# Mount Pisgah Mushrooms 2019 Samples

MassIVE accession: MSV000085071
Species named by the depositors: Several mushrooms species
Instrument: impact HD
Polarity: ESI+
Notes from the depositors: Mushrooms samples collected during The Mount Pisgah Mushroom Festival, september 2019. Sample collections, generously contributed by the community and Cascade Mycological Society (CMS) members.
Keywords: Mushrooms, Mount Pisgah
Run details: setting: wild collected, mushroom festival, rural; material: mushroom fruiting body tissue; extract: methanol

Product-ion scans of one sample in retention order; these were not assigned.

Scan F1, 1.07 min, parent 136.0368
<peaks>
91.0232, 0.079
91.9935, 0.200
94.0112, 0.048
95.0309, 0.026
107.0210, 0.044
109.0251, 0.033
118.8917, 0.028
119.0083, 1.000
136.0365, 0.468
</peaks>

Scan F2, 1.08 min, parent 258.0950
<peaks>
70.0323, 0.106
71.0413, 0.055
84.0146, 0.104
84.0497, 0.156
86.0661, 0.340
98.9554, 0.150
104.0785, 0.548
110.0443, 0.105
112.0813, 0.054
124.0137, 0.448
124.0482, 0.076
124.9735, 1.000
129.0769, 0.063
144.0556, 0.097
146.0468, 0.070
159.0702, 0.062
166.0419, 0.143
170.0391, 0.178
172.0555, 0.118
179.0954, 0.089
184.0520, 0.581
188.0516, 0.059
</peaks>

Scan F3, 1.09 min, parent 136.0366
<peaks>
64.9805, 0.048
66.9969, 0.054
91.9948, 0.159
92.9993, 0.033
94.0095, 0.072
109.0243, 0.062
118.8931, 0.030
119.0084, 1.000
120.0128, 0.044
136.0374, 0.622
</peaks>

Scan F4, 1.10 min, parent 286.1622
<peaks>
70.0323, 0.783
84.0497, 0.083
86.0661, 0.104
110.0438, 0.208
116.0431, 0.211
120.0523, 0.084
127.0609, 1.000
129.0771, 0.142
130.0387, 0.085
144.0568, 0.113
152.0324, 0.287
153.0779, 0.163
155.0585, 0.175
156.0546, 0.152
171.0705, 0.170
185.0764, 0.081
197.0843, 0.086
199.0673, 0.491
229.1373, 0.433
230.1416, 0.094
238.1399, 0.100
284.1533, 0.094
</peaks>

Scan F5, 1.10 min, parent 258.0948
<peaks>
70.0328, 0.116
84.0503, 0.169
85.0571, 0.080
86.0660, 0.349
98.9547, 0.202
104.0786, 0.631
118.0378, 0.079
124.0124, 0.718
124.9737, 1.000
132.0549, 0.084
144.0567, 0.108
146.0348, 0.093
149.9798, 0.067
157.0545, 0.085
159.0691, 0.153
166.0398, 0.113
167.9892, 0.068
170.0377, 0.230
172.0528, 0.154
184.0523, 0.597
207.0424, 0.075
258.0948, 0.086
</peaks>

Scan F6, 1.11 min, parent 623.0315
<peaks>
269.9222, 0.042
289.9301, 0.069
331.9426, 0.063
351.9501, 0.074
393.9626, 0.167
413.9685, 0.136
415.9647, 0.116
455.9833, 0.150
457.9758, 0.056
475.9872, 0.172
477.9846, 0.354
540.0023, 0.890
541.0053, 0.100
558.0139, 0.276
623.0324, 1.000
</peaks>

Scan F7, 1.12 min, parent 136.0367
<peaks>
82.0100, 0.020
91.0237, 0.038
91.9947, 0.181
94.0121, 0.053
107.0263, 0.021
109.0219, 0.043
119.0086, 1.000
120.0107, 0.092
136.0367, 0.543
</peaks>

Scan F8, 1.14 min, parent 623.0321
<peaks>
136.0363, 0.044
289.9320, 0.049
331.9413, 0.094
351.9495, 0.067
393.9618, 0.173
413.9695, 0.099
415.9641, 0.125
455.9817, 0.174
457.9793, 0.055
475.9905, 0.176
477.9852, 0.337
540.0033, 0.843
541.0113, 0.060
558.0158, 0.326
623.0312, 1.000
</peaks>

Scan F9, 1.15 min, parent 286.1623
<peaks>
70.0323, 0.735
84.0505, 0.230
86.0660, 0.139
103.0253, 0.083
110.0440, 0.149
116.0441, 0.100
120.0529, 0.143
127.0603, 1.000
129.0756, 0.126
130.0370, 0.078
144.0560, 0.172
152.0328, 0.157
153.0796, 0.135
155.0575, 0.202
156.0578, 0.141
158.0360, 0.179
171.0683, 0.094
199.0673, 0.206
201.0808, 0.163
223.1251, 0.099
229.1383, 0.274
230.1417, 0.082
</peaks>

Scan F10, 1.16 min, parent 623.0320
<peaks>
289.9288, 0.049
290.9136, 0.042
331.9429, 0.063
351.9527, 0.042
353.9441, 0.043
393.9619, 0.146
413.9704, 0.089
415.9662, 0.082
455.9822, 0.174
457.9792, 0.049
475.9884, 0.145
477.9852, 0.283
540.0032, 0.802
541.0070, 0.087
558.0148, 0.273
623.0309, 1.000
</peaks>

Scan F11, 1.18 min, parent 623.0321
<peaks>
289.9301, 0.049
291.9230, 0.039
331.9441, 0.074
351.9453, 0.040
393.9623, 0.153
413.9699, 0.113
415.9652, 0.081
455.9813, 0.157
457.9762, 0.059
475.9899, 0.171
477.9843, 0.307
540.0029, 0.835
541.0045, 0.065
558.0140, 0.234
559.0193, 0.040
623.0306, 1.000
</peaks>

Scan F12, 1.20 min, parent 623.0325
<peaks>
331.9444, 0.100
351.9510, 0.051
393.9604, 0.166
413.9688, 0.135
415.9623, 0.116
455.9813, 0.144
457.9766, 0.055
475.9878, 0.169
477.9840, 0.321
540.0032, 0.902
541.0079, 0.092
558.0165, 0.278
623.0312, 1.000
</peaks>

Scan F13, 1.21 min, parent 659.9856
<peaks>
110.0446, 0.094
129.0753, 0.092
133.0228, 0.095
136.0351, 0.190
155.0606, 0.107
213.0695, 0.097
213.1036, 0.114
217.0674, 0.092
229.1367, 0.091
255.0599, 0.125
258.0990, 0.095
298.0714, 0.261
316.0808, 0.543
317.0862, 0.091
367.1883, 0.125
508.1620, 0.093
614.2195, 0.109
640.1968, 1.000
641.2020, 0.473
642.1990, 0.111
658.2864, 0.102
658.3263, 0.106
</peaks>

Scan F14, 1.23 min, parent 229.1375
<peaks>
69.0371, 0.023
70.0326, 0.385
72.0479, 0.050
84.0522, 0.034
86.0658, 0.416
98.0316, 0.023
116.0437, 1.000
117.0466, 0.025
</peaks>

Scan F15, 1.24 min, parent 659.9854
<peaks>
129.0741, 0.080
133.0227, 0.127
138.0324, 0.085
156.0532, 0.079
185.0693, 0.120
199.0878, 0.110
211.1243, 0.084
227.0824, 0.095
290.0988, 0.092
298.0684, 0.143
316.0807, 0.701
317.0817, 0.130
333.1071, 0.080
508.1555, 0.175
510.1548, 0.090
640.2000, 1.000
641.2015, 0.334
642.1945, 0.103
657.2531, 0.103
658.2391, 0.081
658.3087, 0.108
658.3566, 0.114
</peaks>

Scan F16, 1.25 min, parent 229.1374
<peaks>
69.0372, 0.020
70.0325, 0.451
72.0482, 0.036
84.0511, 0.027
86.0658, 0.469
110.0430, 0.027
116.0435, 1.000
117.0451, 0.040
127.0052, 0.038
146.0376, 0.023
156.0569, 0.033
182.1097, 0.023
183.0717, 0.047
229.1347, 0.025
</peaks>

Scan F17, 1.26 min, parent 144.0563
<peaks>
77.0074, 0.155
84.0135, 0.031
84.0504, 0.045
89.0085, 0.043
90.0155, 0.062
91.0246, 0.217
96.9807, 0.028
102.0142, 0.032
103.0265, 0.084
104.0219, 0.047
105.0193, 0.062
113.0029, 0.042
115.0274, 0.415
116.0315, 0.170
117.0338, 0.323
118.0392, 0.121
126.0168, 0.042
127.0285, 0.203
128.0240, 0.194
129.0293, 0.069
142.0409, 0.159
144.0561, 1.000
</peaks>

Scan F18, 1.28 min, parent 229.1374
<peaks>
69.0381, 0.022
70.0327, 0.378
72.0490, 0.027
84.0488, 0.022
86.0661, 0.423
97.0068, 0.023
98.0283, 0.031
110.0447, 0.035
116.0434, 1.000
117.0451, 0.048
120.0540, 0.036
127.0063, 0.034
156.0602, 0.024
183.0725, 0.033
</peaks>

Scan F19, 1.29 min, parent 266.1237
<peaks>
84.0510, 0.060
84.9982, 0.242
98.0301, 0.037
103.0279, 0.039
105.0043, 0.052
110.0432, 0.040
120.0531, 0.325
121.0551, 0.054
123.0184, 0.044
129.0771, 0.037
136.0366, 1.000
137.0364, 0.064
144.0766, 0.043
149.0366, 0.041
153.0778, 0.081
161.0357, 0.042
164.0494, 0.091
193.0266, 0.045
202.0130, 0.069
207.0479, 0.043
219.0402, 0.051
220.1159, 0.038
</peaks>

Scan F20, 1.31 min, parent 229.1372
<peaks>
70.0324, 0.393
84.0497, 0.052
86.0661, 0.590
96.0149, 0.032
96.0499, 0.036
98.0689, 0.035
105.0411, 0.029
110.0467, 0.031
110.0702, 0.028
116.0432, 1.000
117.0457, 0.039
127.0077, 0.072
130.0379, 0.034
139.0960, 0.029
143.0474, 0.045
146.0329, 0.045
156.0573, 0.164
168.0545, 0.047
181.1143, 0.030
182.1063, 0.068
183.0714, 0.080
185.0863, 0.033
</peaks>

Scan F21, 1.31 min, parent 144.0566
<peaks>
77.0058, 0.092
84.0154, 0.085
90.0174, 0.032
91.0245, 0.197
95.0201, 0.085
102.0234, 0.039
103.0262, 0.141
104.0203, 0.070
105.0171, 0.077
115.0266, 0.410
116.0338, 0.089
117.0293, 0.268
118.0377, 0.110
126.0214, 0.045
127.0275, 0.101
128.0254, 0.162
129.0282, 0.083
130.0222, 0.036
142.0395, 0.099
144.0551, 1.000
</peaks>

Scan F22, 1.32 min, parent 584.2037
<peaks>
118.0055, 0.090
147.0351, 0.265
149.0500, 0.128
155.0589, 0.076
177.0112, 0.156
181.0255, 0.093
199.0515, 0.087
213.1063, 0.078
231.0268, 0.320
254.0479, 0.060
288.0498, 0.063
325.0875, 1.000
326.0906, 0.187
327.0832, 0.079
379.1023, 0.077
436.1241, 0.082
437.1431, 0.135
454.1363, 0.225
455.1432, 0.067
456.1479, 0.051
566.1941, 0.147
567.1949, 0.057
</peaks>

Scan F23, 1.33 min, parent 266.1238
<peaks>
70.0315, 0.044
84.0499, 0.061
84.9976, 0.245
103.0233, 0.064
105.0054, 0.095
110.0437, 0.064
119.0086, 0.040
120.0534, 0.239
121.0562, 0.066
129.0767, 0.052
130.0387, 0.039
136.0366, 1.000
144.0560, 0.044
147.0216, 0.040
149.0329, 0.047
153.0786, 0.125
161.0358, 0.090
164.0486, 0.070
192.0878, 0.037
202.0117, 0.133
219.0385, 0.071
266.1201, 0.047
</peaks>

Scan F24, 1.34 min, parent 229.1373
<peaks>
68.0162, 0.028
70.0319, 0.248
84.0504, 0.059
85.9739, 0.032
86.0659, 0.379
95.0192, 0.031
97.0117, 0.034
115.0308, 0.029
116.0432, 1.000
120.0542, 0.069
127.0070, 0.063
130.0415, 0.029
139.0958, 0.037
146.0457, 0.029
155.0508, 0.028
156.0573, 0.210
157.0594, 0.037
168.0460, 0.028
182.1085, 0.040
183.0732, 0.088
211.0691, 0.031
227.1144, 0.032
</peaks>

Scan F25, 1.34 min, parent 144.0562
<peaks>
77.0066, 0.150
84.0146, 0.102
84.0492, 0.112
90.0135, 0.061
90.9564, 0.040
91.0259, 0.189
95.0205, 0.117
103.0255, 0.235
105.0188, 0.056
111.9933, 0.043
112.9994, 0.069
115.0276, 0.483
116.0306, 0.137
117.0327, 0.262
118.0384, 0.058
127.0278, 0.142
128.0227, 0.210
129.0318, 0.160
142.0393, 0.138
144.0560, 1.000
</peaks>

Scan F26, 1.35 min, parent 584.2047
<peaks>
129.0764, 0.089
147.0349, 0.381
149.0501, 0.172
177.0114, 0.152
181.0258, 0.096
199.0516, 0.075
213.1042, 0.062
231.0264, 0.288
254.0482, 0.081
293.0862, 0.079
296.0594, 0.074
308.0607, 0.088
325.0878, 1.000
326.0886, 0.170
327.0860, 0.090
379.1046, 0.092
436.1284, 0.067
437.1448, 0.146
454.1348, 0.280
566.1923, 0.125
567.1993, 0.067
584.2020, 0.067
</peaks>

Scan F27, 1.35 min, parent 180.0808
<peaks>
77.0063, 0.039
84.0494, 0.021
91.0250, 0.124
93.0401, 0.053
95.0199, 0.075
103.0257, 0.661
104.0284, 0.038
105.0163, 0.061
105.0410, 0.027
107.0220, 0.023
109.0494, 0.026
119.0229, 0.051
120.0541, 1.000
121.0390, 0.070
121.0561, 0.051
123.0161, 0.049
135.0665, 0.026
136.0499, 0.037
</peaks>

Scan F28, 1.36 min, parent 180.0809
<peaks>
77.0068, 0.031
84.0499, 0.037
91.0240, 0.119
93.0402, 0.049
95.0207, 0.047
103.0260, 0.544
104.0295, 0.023
105.0160, 0.047
119.0223, 0.037
120.0540, 1.000
121.0403, 0.053
123.0195, 0.026
136.0512, 0.037
</peaks>

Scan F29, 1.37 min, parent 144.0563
<peaks>
77.0061, 0.058
84.0495, 0.049
90.0154, 0.048
91.0246, 0.072
102.0202, 0.051
103.0238, 0.051
110.0445, 0.038
115.0281, 0.289
116.0339, 0.058
117.0322, 0.147
127.0271, 0.105
128.0240, 0.089
129.0258, 0.080
142.0396, 0.133
144.0562, 1.000
</peaks>

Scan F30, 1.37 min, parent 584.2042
<peaks>
129.0762, 0.061
147.0340, 0.335
148.0366, 0.069
149.0502, 0.131
177.0106, 0.146
181.0254, 0.086
199.0524, 0.061
231.0264, 0.363
254.0459, 0.084
288.0503, 0.073
293.0834, 0.072
296.0615, 0.061
325.0885, 1.000
326.0909, 0.143
327.0872, 0.102
379.1025, 0.119
436.1288, 0.073
437.1414, 0.134
454.1362, 0.276
455.1417, 0.068
566.1901, 0.170
584.2038, 0.068
</peaks>

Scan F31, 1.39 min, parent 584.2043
<peaks>
129.0763, 0.055
147.0346, 0.314
149.0497, 0.106
177.0108, 0.163
181.0257, 0.064
199.0526, 0.082
208.9861, 0.077
231.0268, 0.292
254.0478, 0.080
288.0514, 0.053
293.0878, 0.065
296.0588, 0.065
325.0878, 1.000
326.0919, 0.153
327.0869, 0.081
379.1002, 0.108
436.1258, 0.087
437.1437, 0.122
454.1375, 0.180
455.1420, 0.072
566.1933, 0.126
584.2044, 0.050
</peaks>

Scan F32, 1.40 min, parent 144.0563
<peaks>
74.9904, 0.034
77.0072, 0.103
84.0141, 0.052
84.0496, 0.065
89.0083, 0.098
90.0176, 0.050
91.0264, 0.202
95.0197, 0.048
103.0251, 0.153
105.0178, 0.053
115.0273, 0.297
116.0334, 0.103
117.0318, 0.205
118.0362, 0.072
127.0282, 0.107
128.0252, 0.218
129.0309, 0.031
130.0419, 0.041
142.0399, 0.079
144.0558, 1.000
</peaks>

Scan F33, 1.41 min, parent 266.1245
<peaks>
84.0515, 0.084
84.9978, 0.339
103.0243, 0.057
105.0044, 0.105
110.0427, 0.046
116.0431, 0.044
119.0087, 0.048
120.0537, 0.385
121.0561, 0.055
123.0636, 0.049
132.0564, 0.045
136.0367, 1.000
146.0385, 0.053
153.0796, 0.140
161.0353, 0.055
164.0490, 0.089
193.0261, 0.053
202.0144, 0.083
203.0138, 0.047
219.0394, 0.068
220.1237, 0.047
266.1236, 0.046
</peaks>

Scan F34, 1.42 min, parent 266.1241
<peaks>
70.0327, 0.050
84.0511, 0.048
84.9981, 0.257
103.0279, 0.066
105.0062, 0.103
105.0417, 0.041
110.0415, 0.065
118.0392, 0.035
119.0085, 0.036
120.0537, 0.346
132.0552, 0.050
136.0368, 1.000
137.0371, 0.047
146.0372, 0.058
149.0820, 0.047
153.0788, 0.159
158.0367, 0.038
161.0368, 0.069
164.0490, 0.065
189.0730, 0.047
207.0468, 0.046
266.1277, 0.035
</peaks>

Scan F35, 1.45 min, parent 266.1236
<peaks>
84.0505, 0.083
84.9977, 0.214
103.0245, 0.052
105.0048, 0.157
110.0413, 0.056
120.0544, 0.498
121.0554, 0.090
123.0662, 0.037
131.0245, 0.053
132.0570, 0.037
136.0363, 1.000
137.0403, 0.041
144.0762, 0.037
146.0357, 0.039
149.0356, 0.040
153.0782, 0.184
161.0361, 0.065
164.0473, 0.062
165.0337, 0.041
193.0267, 0.049
207.0550, 0.039
266.1234, 0.044
</peaks>

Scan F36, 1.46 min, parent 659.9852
<peaks>
110.0424, 0.156
116.0426, 0.116
129.0760, 0.225
171.0910, 0.140
183.1281, 0.146
197.1064, 0.121
199.0852, 0.200
201.1008, 0.149
213.0690, 0.165
213.1049, 0.198
227.0833, 0.103
244.1486, 0.109
298.0679, 0.309
300.1408, 0.131
316.0793, 1.000
317.0821, 0.226
413.1723, 0.117
431.1711, 0.232
640.1990, 0.854
641.2021, 0.234
658.2172, 0.123
658.3405, 0.203
</peaks>

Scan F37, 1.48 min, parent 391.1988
<peaks>
86.0660, 0.038
116.0435, 0.085
128.0813, 0.039
129.0779, 0.024
144.0509, 0.025
164.0851, 0.142
170.0598, 0.024
184.0754, 0.023
194.0975, 0.066
212.1094, 0.152
213.1156, 0.024
229.1363, 0.060
230.1216, 1.000
231.1254, 0.105
242.0848, 0.056
248.1344, 0.041
307.1526, 0.343
308.1563, 0.056
337.1642, 0.029
355.1759, 0.271
356.1810, 0.054
373.1863, 0.059
</peaks>

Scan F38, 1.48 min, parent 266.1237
<peaks>
84.0502, 0.127
84.9982, 0.361
86.0658, 0.045
103.0258, 0.096
105.0053, 0.069
110.0412, 0.048
120.0543, 0.494
121.0581, 0.069
123.0662, 0.115
129.0765, 0.048
130.0376, 0.055
136.0368, 1.000
149.0369, 0.053
149.0825, 0.049
153.0798, 0.277
155.0552, 0.067
161.0376, 0.134
164.0485, 0.097
165.0390, 0.045
193.0300, 0.061
220.1230, 0.052
266.1232, 0.046
</peaks>

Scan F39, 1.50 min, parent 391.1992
<peaks>
86.0659, 0.039
116.0431, 0.084
128.0812, 0.027
129.0770, 0.023
164.0840, 0.138
170.0575, 0.026
170.0955, 0.024
184.0762, 0.033
194.0976, 0.035
212.1091, 0.153
213.1153, 0.026
229.1376, 0.056
230.1212, 1.000
231.1252, 0.114
242.0867, 0.063
248.1328, 0.050
307.1522, 0.387
308.1548, 0.062
337.1657, 0.033
355.1758, 0.282
356.1793, 0.049
373.1876, 0.063
</peaks>

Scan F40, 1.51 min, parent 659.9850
<peaks>
86.0663, 0.140
116.0420, 0.099
127.0602, 0.113
129.0754, 0.274
136.0497, 0.126
144.0566, 0.121
197.1071, 0.110
212.0849, 0.158
213.0683, 0.139
279.1187, 0.143
298.0671, 0.426
312.1367, 0.103
316.0820, 0.975
317.0830, 0.219
431.1728, 0.194
489.1847, 0.109
508.1553, 0.103
640.2005, 1.000
641.2023, 0.423
642.1936, 0.100
657.2208, 0.162
657.3457, 0.119
</peaks>

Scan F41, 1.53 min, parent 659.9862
<peaks>
133.0275, 0.081
136.0532, 0.077
155.0556, 0.100
217.0792, 0.081
228.1199, 0.075
245.0954, 0.072
283.1239, 0.075
298.0716, 0.248
299.0719, 0.092
316.0818, 0.690
317.0802, 0.130
342.1248, 0.078
373.1477, 0.073
413.1635, 0.076
431.1734, 0.266
448.1331, 0.106
640.1972, 1.000
641.1975, 0.519
642.2018, 0.102
657.2221, 0.125
657.2844, 0.109
658.3350, 0.247
</peaks>

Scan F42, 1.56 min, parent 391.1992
<peaks>
86.0663, 0.036
116.0433, 0.085
128.0816, 0.031
129.0777, 0.034
144.0563, 0.062
164.0841, 0.134
170.0595, 0.026
184.0776, 0.027
194.0969, 0.056
212.1089, 0.176
213.1143, 0.043
229.1369, 0.055
230.1214, 1.000
231.1246, 0.124
242.0831, 0.046
248.1347, 0.054
307.1526, 0.352
308.1557, 0.060
337.1650, 0.044
355.1762, 0.317
356.1791, 0.055
373.1872, 0.079
</peaks>

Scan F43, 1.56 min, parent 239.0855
<peaks>
84.0496, 0.205
102.0269, 0.192
106.0361, 0.115
120.0178, 0.202
120.0537, 0.187
130.0395, 1.000
131.0437, 0.097
132.0185, 0.770
132.0572, 0.094
133.0225, 0.088
137.0816, 0.290
148.0519, 0.302
148.0884, 0.661
158.0387, 0.087
166.0992, 0.154
175.0654, 0.118
175.1034, 0.085
179.0969, 0.641
197.1080, 0.086
203.0612, 0.378
211.1271, 0.099
237.1418, 0.308
</peaks>

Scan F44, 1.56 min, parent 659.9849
<peaks>
129.0750, 0.115
133.0251, 0.118
173.0701, 0.112
183.0907, 0.097
211.1237, 0.101
213.0692, 0.184
217.0781, 0.102
228.1179, 0.124
245.0612, 0.131
255.0609, 0.103
272.0864, 0.100
298.0687, 0.409
316.0790, 1.000
317.0897, 0.166
342.1180, 0.159
431.1692, 0.318
448.1312, 0.112
640.1985, 0.985
641.2038, 0.497
657.2285, 0.099
657.3008, 0.141
658.3425, 0.150
</peaks>

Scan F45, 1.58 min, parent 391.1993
<peaks>
86.0656, 0.045
98.0684, 0.024
116.0446, 0.083
128.0807, 0.043
129.0762, 0.034
144.0566, 0.061
164.0845, 0.131
184.0757, 0.025
194.0990, 0.046
212.1102, 0.172
213.1134, 0.024
229.1379, 0.045
230.1214, 1.000
231.1265, 0.110
242.0855, 0.039
248.1310, 0.043
307.1534, 0.349
308.1555, 0.059
337.1650, 0.026
355.1763, 0.240
356.1775, 0.051
373.1888, 0.067
</peaks>

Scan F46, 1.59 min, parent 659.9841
<peaks>
116.0435, 0.055
129.0752, 0.079
133.0263, 0.051
156.0528, 0.067
203.0844, 0.059
212.0864, 0.067
217.0749, 0.064
229.1277, 0.053
298.0682, 0.196
316.0807, 0.394
342.1196, 0.077
373.1663, 0.066
431.1713, 0.240
440.1925, 0.055
640.1982, 1.000
641.2007, 0.356
642.2149, 0.069
657.2200, 0.164
657.3489, 0.112
658.2471, 0.136
658.3080, 0.108
658.3418, 0.155
</peaks>

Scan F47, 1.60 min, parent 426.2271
<peaks>
84.0501, 0.264
86.0668, 0.312
110.0425, 0.618
116.0433, 0.161
120.0539, 0.142
129.0757, 0.555
136.0504, 0.273
144.0568, 0.287
147.0902, 0.168
156.0526, 1.000
185.0760, 0.140
192.1178, 0.168
198.0710, 0.168
210.1267, 0.157
229.1353, 0.146
293.1740, 0.833
294.1738, 0.193
320.1856, 0.274
363.1924, 0.209
366.1904, 0.404
409.1996, 0.400
426.2289, 0.502
</peaks>

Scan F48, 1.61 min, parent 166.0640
<peaks>
77.0072, 0.086
79.0237, 0.036
84.9278, 0.099
91.0255, 0.194
93.0410, 0.115
94.0364, 0.027
95.0300, 0.090
103.0264, 0.765
105.0172, 0.069
107.0192, 0.057
108.0397, 0.055
109.0480, 0.024
115.0246, 0.034
117.0293, 0.024
118.0362, 0.033
119.0235, 0.039
120.0240, 0.024
120.0541, 1.000
121.0507, 0.120
124.0741, 0.031
</peaks>

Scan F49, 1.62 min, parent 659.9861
<peaks>
129.0757, 0.173
133.0252, 0.106
159.0695, 0.079
185.0743, 0.093
197.1102, 0.074
201.0682, 0.075
213.0670, 0.203
217.0792, 0.072
245.0725, 0.132
255.0634, 0.082
273.0711, 0.073
298.0684, 0.472
299.0755, 0.075
316.0810, 1.000
317.0844, 0.160
431.1707, 0.192
448.1270, 0.075
508.1526, 0.080
640.1992, 0.778
641.2003, 0.323
642.2017, 0.096
658.3173, 0.082
</peaks>

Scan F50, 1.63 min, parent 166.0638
<peaks>
77.0074, 0.074
79.0235, 0.059
84.0499, 0.036
84.9296, 0.090
91.0247, 0.123
91.9952, 0.044
93.0399, 0.071
94.0398, 0.024
95.0268, 0.056
95.0569, 0.030
99.9929, 0.027
103.0257, 0.887
104.0297, 0.070
105.0163, 0.042
105.0394, 0.043
119.0473, 0.029
120.0541, 1.000
121.0513, 0.083
122.0579, 0.066
139.0629, 0.024
</peaks>

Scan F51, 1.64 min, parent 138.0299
<peaks>
65.0056, 0.266
66.0038, 0.039
83.0293, 0.052
91.0243, 0.153
92.0203, 1.000
93.0248, 0.066
95.0289, 0.049
119.0087, 0.042
120.0177, 0.555
121.0011, 0.054
121.0210, 0.135
</peaks>

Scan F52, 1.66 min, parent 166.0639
<peaks>
77.0079, 0.069
79.0226, 0.035
84.9298, 0.234
91.0239, 0.090
92.0290, 0.027
93.0413, 0.124
95.0204, 0.044
95.0304, 0.048
103.0261, 0.825
105.0155, 0.029
105.0452, 0.027
118.0378, 0.045
119.0253, 0.030
120.0538, 1.000
121.0568, 0.092
149.0467, 0.042
</peaks>

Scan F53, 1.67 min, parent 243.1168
<peaks>
84.0496, 0.026
84.9976, 1.000
86.0663, 0.030
129.0756, 0.020
144.0778, 0.112
187.0759, 0.265
</peaks>

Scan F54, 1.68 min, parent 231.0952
<peaks>
70.0319, 0.067
84.0492, 0.058
84.9973, 0.053
86.0665, 0.097
105.0413, 0.057
115.0271, 0.059
116.0453, 0.051
118.0380, 0.120
127.0076, 0.093
130.0402, 0.202
142.0428, 0.089
143.0491, 0.363
144.0558, 0.151
154.0421, 0.095
156.0540, 0.114
157.0661, 0.141
158.0731, 1.000
159.0720, 0.103
168.0580, 0.324
170.0382, 0.069
172.0539, 0.080
188.0485, 0.057
</peaks>

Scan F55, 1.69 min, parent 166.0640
<peaks>
77.0063, 0.084
79.0232, 0.043
84.9282, 0.076
91.0238, 0.084
95.0300, 0.116
103.0259, 0.674
104.0298, 0.082
105.0145, 0.085
107.0181, 0.045
115.0295, 0.029
118.0365, 0.032
119.0460, 0.044
120.0544, 1.000
121.0557, 0.157
122.0544, 0.042
</peaks>

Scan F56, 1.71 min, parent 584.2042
<peaks>
118.0052, 0.054
147.0347, 0.362
149.0504, 0.154
177.0115, 0.168
181.0266, 0.077
199.0511, 0.085
222.0544, 0.051
231.0262, 0.323
254.0460, 0.089
288.0509, 0.066
293.0866, 0.057
296.0602, 0.058
308.0611, 0.055
325.0879, 1.000
326.0906, 0.136
327.0849, 0.097
379.1017, 0.082
436.1227, 0.064
437.1439, 0.146
454.1361, 0.217
455.1427, 0.060
566.1912, 0.120
</peaks>

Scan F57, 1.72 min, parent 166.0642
<peaks>
77.0062, 0.091
79.0231, 0.061
80.0201, 0.034
84.9305, 0.070
91.0247, 0.086
93.0405, 0.102
94.0338, 0.053
95.0235, 0.087
103.0259, 0.553
104.0298, 0.059
105.0151, 0.068
105.0430, 0.035
119.0405, 0.033
120.0535, 1.000
121.0569, 0.099
123.0165, 0.026
147.0201, 0.032
</peaks>

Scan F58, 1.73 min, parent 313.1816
<peaks>
84.0519, 0.121
110.0421, 0.256
138.1038, 0.140
156.0548, 0.116
164.1210, 0.277
166.1362, 0.787
167.1398, 0.126
171.0855, 0.275
186.1103, 1.000
193.1485, 0.131
198.1125, 0.321
199.1189, 0.112
212.1280, 0.529
221.1849, 0.260
224.1288, 0.611
248.1582, 0.132
251.1269, 0.136
251.1599, 0.379
297.1485, 0.404
298.1571, 0.663
299.1586, 0.119
313.1810, 0.439
</peaks>

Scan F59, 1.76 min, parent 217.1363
<peaks>
84.0125, 0.172
84.0509, 0.104
115.0259, 0.066
117.0296, 0.058
118.0383, 0.057
121.0383, 0.039
128.0247, 0.043
130.0374, 0.138
132.0538, 0.076
135.0527, 0.051
143.0479, 0.194
144.0560, 1.000
145.0608, 0.104
146.0689, 0.051
156.0584, 0.082
162.0308, 0.094
163.0364, 0.055
169.0551, 0.225
170.0394, 0.081
173.0822, 0.042
200.1061, 0.079
215.0988, 0.124
</peaks>

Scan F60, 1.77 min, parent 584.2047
<peaks>
118.0062, 0.067
147.0349, 0.378
149.0506, 0.167
177.0119, 0.171
181.0270, 0.083
199.0525, 0.052
208.9858, 0.066
231.0267, 0.310
254.0477, 0.079
288.0537, 0.061
293.0852, 0.055
296.0599, 0.051
308.0634, 0.049
325.0885, 1.000
326.0904, 0.185
327.0861, 0.087
379.1013, 0.110
436.1242, 0.064
437.1440, 0.130
454.1358, 0.240
455.1449, 0.060
566.1928, 0.125
</peaks>
